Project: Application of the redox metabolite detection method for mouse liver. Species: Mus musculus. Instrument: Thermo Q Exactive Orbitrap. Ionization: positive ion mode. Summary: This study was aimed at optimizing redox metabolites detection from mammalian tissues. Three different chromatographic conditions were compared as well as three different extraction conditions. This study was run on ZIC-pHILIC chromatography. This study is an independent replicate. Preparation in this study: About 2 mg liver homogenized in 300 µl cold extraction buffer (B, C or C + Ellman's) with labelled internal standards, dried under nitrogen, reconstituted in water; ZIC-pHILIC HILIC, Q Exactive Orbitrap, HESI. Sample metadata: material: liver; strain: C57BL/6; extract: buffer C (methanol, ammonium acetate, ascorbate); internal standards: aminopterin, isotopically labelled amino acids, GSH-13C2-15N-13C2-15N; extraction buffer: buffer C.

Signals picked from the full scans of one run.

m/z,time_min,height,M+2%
251.077,4.17,3.3e5,-
220.118,4.27,3.1e6,-
572.488,4.27,3.3e5,-
144.982,4.30,4.6e5,-
136.062,4.50,3.8e6,-
218.138,4.72,6.9e6,1
158.118,4.72,2.0e6,-
416.110,4.72,7.1e5,32
114.066,4.75,1.8e6,-
166.086,4.77,1.2e7,-
74.096,4.80,6.1e6,-
141.066,4.80,1.9e6,-
176.113,4.87,9.1e5,-
166.086,4.90,1.6e7,-
120.081,4.90,9.8e6,-
129.105,4.90,4.4e5,-
413.137,4.92,1.4e6,-
159.121,4.92,7.6e5,-
234.077,4.92,4.5e5,-
74.096,4.95,5.3e6,-
158.118,5.00,8.8e6,-
173.067,5.00,2.9e5,-
137.046,5.03,8.0e6,-
276.180,5.03,1.2e6,-
252.053,5.03,5.0e5,-
311.164,5.03,3.4e5,-
137.046,5.10,1.9e7,-
148.060,5.18,1.9e6,-
120.066,5.18,3.1e5,-
128.953,5.20,3.0e5,-
159.028,5.23,2.9e6,-
182.104,5.23,1.2e6,-
138.043,5.23,3.5e5,-
137.046,5.25,2.5e7,-
159.028,5.33,3.4e6,-
295.066,5.35,6.6e5,-
175.002,5.35,5.0e5,-
132.102,5.43,6.1e6,-
144.102,5.50,1.3e7,-
144.102,5.58,1.6e7,-
132.102,5.58,1.1e7,-
86.096,5.58,2.9e6,-
262.165,5.58,8.9e5,-
176.066,5.58,3.2e5,-
130.159,5.70,1.5e6,-
74.096,5.83,6.8e6,-
86.096,5.85,1.5e6,-
162.076,5.88,1.2e6,-
204.131,5.88,4.9e5,-
204.136,5.88,2.9e5,-
198.087,5.90,4.7e6,-
219.097,5.90,1.2e6,-
118.079,5.90,7.7e5,-
205.120,5.90,3.8e5,-
204.123,5.93,1.3e8,1
410.104,5.93,6.4e5,-
138.043,5.93,6.0e5,-
85.028,5.93,5.8e5,-
362.217,5.93,5.6e5,-
313.051,5.93,4.1e5,-
537.168,5.93,3.7e5,-
137.046,5.95,3.4e7,-
269.088,5.95,1.0e7,2
307.043,5.95,3.0e6,-
559.150,5.95,2.5e6,4
314.145,5.95,1.1e6,-
118.081,5.95,1.0e6,-
141.066,5.95,7.7e5,-
118.077,5.95,3.2e5,-
575.124,5.95,3.1e5,-
332.096,5.95,3.1e5,-
86.096,5.98,2.8e6,-
321.202,5.98,6.4e5,-
139.119,5.98,3.8e5,-
291.070,6.00,9.8e6,1
118.081,6.00,1.6e6,-
359.103,6.00,7.6e5,-
118.119,6.00,5.2e5,-
114.091,6.03,8.3e5,-
118.086,6.08,3.4e8,-
104.053,6.08,3.1e5,-
235.165,6.10,2.9e6,2
118.093,6.13,6.9e5,-
118.098,6.13,3.8e5,-
118.072,6.13,3.4e5,-
119.089,6.15,1.9e7,1
118.082,6.15,2.6e6,5
118.083,6.15,2.5e6,5
120.090,6.15,1.6e6,-
133.032,6.15,1.1e6,-
257.147,6.15,8.7e5,-
118.052,6.15,6.8e5,-
118.094,6.15,4.5e5,-
140.068,6.15,3.4e5,-
118.092,6.18,9.7e5,-
118.121,6.18,7.5e5,-
150.058,6.20,4.6e6,6
188.071,6.22,4.3e6,-
156.072,6.22,5.1e5,-
74.096,6.25,6.4e6,-
189.087,6.25,5.6e6,-
205.097,6.25,3.4e6,-
130.050,6.25,2.8e6,-
211.069,6.25,1.3e6,-
172.060,6.25,1.0e6,-
234.145,6.25,3.6e5,-
248.149,6.27,1.5e7,1
130.159,6.27,1.1e6,-
139.050,6.37,3.8e5,-
74.096,6.40,6.2e6,-
114.091,6.40,7.1e5,-
128.953,6.45,3.3e5,-
138.055,6.53,9.8e6,-
157.061,6.53,5.1e6,1
74.096,6.63,5.4e6,-
130.159,6.63,8.6e5,-
261.144,6.73,3.9e5,-
204.134,6.78,1.2e6,-
148.097,6.85,4.1e5,-
282.119,6.85,4.0e5,-
104.071,6.95,3.2e6,-
127.050,6.95,3.2e5,-
302.159,6.98,4.6e5,-
175.071,6.98,2.9e5,-
170.092,7.05,3.1e6,-
120.065,7.05,7.7e5,4
118.086,7.08,9.7e6,-
304.175,7.08,4.7e6,2
72.081,7.08,1.7e6,-
130.086,7.08,1.2e6,-
124.087,7.08,3.8e5,-
368.094,7.08,3.1e5,-
284.099,7.20,3.3e5,-
306.080,7.20,3.2e5,-
74.097,7.23,4.5e6,-
786.164,7.23,1.1e6,9
166.072,7.31,6.1e5,-
332.095,7.31,3.5e5,-
240.109,7.41,6.3e5,-
242.125,7.41,3.3e5,-
257.124,7.41,2.9e5,-
116.071,7.43,3.0e7,1
117.074,7.43,2.0e6,-
122.084,7.43,1.6e6,-
70.065,7.43,6.5e5,-
588.110,7.43,5.8e5,-
291.105,7.43,5.6e5,-
133.061,7.43,3.9e5,-
160.097,7.46,1.3e6,-
130.159,7.46,1.2e6,-
119.049,7.48,3.5e5,-
182.081,7.51,6.7e6,1
165.055,7.51,1.7e6,-
136.076,7.51,1.2e6,-
307.064,7.51,9.4e5,-
153.041,7.51,9.3e5,-
285.083,7.51,8.1e5,-
123.044,7.51,5.5e5,-
192.108,7.51,4.9e5,-
147.044,7.51,3.3e5,-
330.140,7.51,2.9e5,-
236.014,7.53,7.9e5,-
189.123,7.56,4.3e5,-
74.096,7.58,7.2e6,-
334.186,7.58,1.2e6,-
218.113,7.58,5.4e5,-
240.095,7.58,3.9e5,-
146.081,7.71,2.0e6,-
143.082,7.71,1.6e6,-
276.144,7.71,2.9e5,-
162.112,7.73,1.6e7,-
161.092,7.76,5.9e5,-
209.003,7.81,3.5e5,-
290.159,7.86,4.9e6,2
418.157,7.86,1.6e6,4
371.113,7.86,5.2e5,5
162.103,7.91,3.4e5,-
243.109,7.93,5.4e5,-
162.112,7.96,1.4e8,1
160.133,7.96,1.2e7,1
810.132,7.96,9.1e5,12
114.091,7.96,7.2e5,-
163.110,7.96,4.9e5,-
307.096,7.98,3.7e5,-
385.129,8.03,7.0e6,5
198.089,8.03,4.9e5,-
160.133,8.06,1.3e7,-
146.118,8.06,2.6e6,-
175.108,8.06,1.3e6,-
247.129,8.06,7.6e5,-
407.110,8.06,5.9e5,-
197.090,8.06,3.3e5,-
144.102,8.06,3.2e5,-
74.096,8.08,9.6e6,-
129.066,8.08,1.4e6,-
269.039,8.11,4.4e5,-
247.057,8.13,1.3e6,-
104.071,8.16,1.2e6,-
130.159,8.18,1.0e6,-
259.092,8.18,9.6e5,-
334.186,8.18,3.0e5,-
574.094,8.26,1.8e6,5
192.050,8.26,6.2e5,-
596.077,8.26,4.1e5,-
276.144,8.28,3.5e6,2
118.086,8.31,1.4e7,-
372.083,8.31,1.2e6,4
100.076,8.31,8.9e5,-
395.159,8.31,5.9e5,-
87.044,8.31,3.7e5,-
350.101,8.33,2.2e6,3
262.128,8.41,5.5e5,-
205.068,8.43,1.0e6,-
204.123,8.43,8.8e5,-
322.106,8.43,6.6e5,5
90.055,8.43,3.6e5,-
234.077,8.46,1.1e6,-
233.063,8.46,8.9e5,-
214.032,8.46,3.1e5,-
156.077,8.48,4.6e5,-
248.113,8.53,1.6e6,-
241.129,8.53,4.9e5,-
202.069,8.53,3.3e5,-
400.132,8.53,3.0e5,-
203.053,8.56,7.8e6,1
244.079,8.56,7.6e5,-
232.043,8.56,6.0e5,-
241.029,8.56,5.6e5,-
263.073,8.56,3.7e5,-
191.103,8.61,3.5e5,-
332.095,8.61,3.2e5,-
120.065,8.63,5.1e6,1
219.047,8.63,4.3e6,1
307.026,8.63,5.3e5,-
415.076,8.63,3.3e5,-
431.070,8.66,4.1e5,-
407.096,8.66,3.0e5,-
132.077,8.68,1.6e6,-
102.055,8.68,7.5e5,-
349.117,8.68,5.4e5,-
441.163,8.71,1.2e7,3
74.096,8.71,8.5e6,-
156.069,8.71,8.1e5,-
213.098,8.71,5.6e5,-
190.107,8.71,3.2e5,-
156.072,8.73,8.6e5,-
111.075,8.73,5.0e5,-
118.086,8.76,3.9e6,2
238.099,8.76,6.3e5,35
74.096,8.78,1.1e7,-
666.132,8.78,1.8e6,6
312.116,8.78,1.1e6,-
204.123,8.78,1.1e6,-
178.059,8.78,6.9e5,-
171.113,8.78,4.7e5,-
221.110,8.78,3.8e5,-
156.077,8.81,1.3e8,-
290.134,8.81,8.7e6,2
110.071,8.81,7.9e6,-
165.088,8.81,2.7e6,-
306.154,8.81,2.1e6,-
391.101,8.81,1.7e6,-
157.074,8.81,1.4e6,-
386.146,8.81,5.0e5,-
390.105,8.81,4.6e5,-
276.191,8.81,4.2e5,-
688.113,8.81,4.0e5,-
146.165,8.81,3.6e5,-
82.052,8.81,3.2e5,-
252.077,8.83,7.0e5,-
367.065,8.83,4.5e5,-
210.089,8.86,6.2e5,-
344.146,8.88,9.3e5,-
180.087,8.88,7.8e5,-
387.070,8.88,6.5e5,-
280.092,8.88,5.7e5,-
162.076,8.91,7.2e5,-
350.180,8.91,4.9e5,-
199.021,8.91,4.6e5,-
144.065,8.91,3.0e5,-
90.055,8.93,1.0e7,-
768.121,8.93,2.0e6,8
136.061,8.93,1.4e6,-
130.050,8.93,7.6e5,-
398.033,8.93,5.4e5,-
114.066,8.93,4.4e5,-
382.115,8.93,3.3e5,-
132.077,8.96,7.2e7,-
125.000,8.96,4.4e5,-
247.128,8.96,3.0e5,-
133.074,8.98,7.5e5,-
248.095,8.98,6.0e5,-
258.110,9.00,1.9e8,1
230.095,9.00,3.8e7,5
90.055,9.00,1.2e7,-
186.106,9.00,2.7e6,6
426.047,9.00,1.1e6,-
114.091,9.00,8.3e5,-
104.107,9.00,8.2e5,-
184.073,9.00,6.6e5,-
102.128,9.00,5.2e5,-
559.157,9.00,5.0e5,-
198.097,9.00,3.8e5,-
231.093,9.00,3.5e5,-
127.032,9.00,3.4e5,-
442.128,9.00,3.2e5,-
348.070,9.03,1.7e8,2
136.061,9.03,4.0e6,-
233.113,9.03,1.0e6,-
695.132,9.03,9.6e5,-
259.107,9.03,5.9e5,-
108.011,9.03,5.8e5,-
370.051,9.03,5.0e5,-
126.017,9.03,4.6e5,-
215.069,9.03,3.5e5,-
98.984,9.03,3.5e5,-
128.018,9.05,4.0e6,-
97.029,9.05,5.5e5,-
129.066,9.08,1.8e6,-
773.076,9.08,7.8e5,-
167.048,9.08,6.0e5,-
170.058,9.10,1.4e6,-
723.113,9.10,7.0e5,20
126.017,9.10,6.9e5,-
598.099,9.10,6.6e5,-
130.044,9.10,5.1e5,-
147.082,9.10,3.8e5,-
131.053,9.13,4.3e6,-
146.092,9.13,2.4e6,-
127.025,9.13,2.2e6,-
148.004,9.13,9.6e5,-
376.050,9.13,8.6e5,-
177.039,9.13,8.0e5,-
108.011,9.13,7.6e5,-
130.056,9.13,3.2e5,-
126.022,9.15,9.1e7,5
251.036,9.15,5.5e6,11
501.066,9.15,1.8e6,16
626.080,9.15,1.1e6,26
127.021,9.15,7.6e5,-
143.048,9.15,5.3e5,-
127.019,9.15,3.8e5,-
147.084,9.15,3.3e5,-
876.108,9.15,3.1e5,-
148.073,9.18,8.8e5,-
751.094,9.18,5.8e5,-
110.027,9.18,3.3e5,-
147.070,9.20,8.6e5,-
523.048,9.20,6.5e5,-
126.018,9.20,4.9e5,-
130.050,9.23,9.6e7,1
84.044,9.23,4.2e6,-
133.061,9.23,5.9e5,-
131.047,9.23,3.4e5,-
147.076,9.25,1.2e8,1
101.071,9.25,1.3e6,-
171.076,9.25,7.8e5,-
345.078,9.25,6.3e5,-
319.150,9.25,3.2e5,-
664.116,9.30,8.2e6,6
74.096,9.32,9.6e6,-
542.069,9.32,4.0e5,-
130.054,9.32,4.0e5,-
146.092,9.35,9.1e6,-
123.055,9.35,1.8e6,-
332.561,9.35,1.5e6,-
251.069,9.35,1.4e6,5
169.058,9.35,8.1e5,-
144.982,9.35,3.9e5,-
162.112,9.35,3.7e5,-
261.144,9.37,1.0e7,1
190.071,9.37,2.8e6,-
189.123,9.37,1.5e6,-
133.061,9.37,6.7e5,-
172.060,9.37,5.5e5,-
212.053,9.40,2.9e5,-
75.100,9.47,4.8e5,-
146.165,9.47,3.0e5,-
179.048,9.52,2.0e6,4
90.055,9.52,9.9e5,-
104.070,9.52,7.9e5,-
308.091,9.55,1.6e8,4
615.174,9.55,3.5e6,9
637.157,9.55,1.4e6,10
233.059,9.55,8.8e5,6
106.050,9.55,3.4e5,-
76.022,9.57,6.3e5,-
162.022,9.57,3.7e5,-
194.058,9.60,1.9e6,-
84.044,9.60,9.3e5,-
330.072,9.62,1.3e7,4
212.095,9.62,2.2e6,-
346.046,9.62,1.5e6,11
104.071,9.62,1.1e6,-
659.139,9.62,4.7e5,-
168.044,9.62,3.3e5,-
148.060,9.67,1.9e7,1
74.096,9.67,6.8e6,-
152.049,9.67,9.2e5,-
76.039,9.67,4.7e5,-
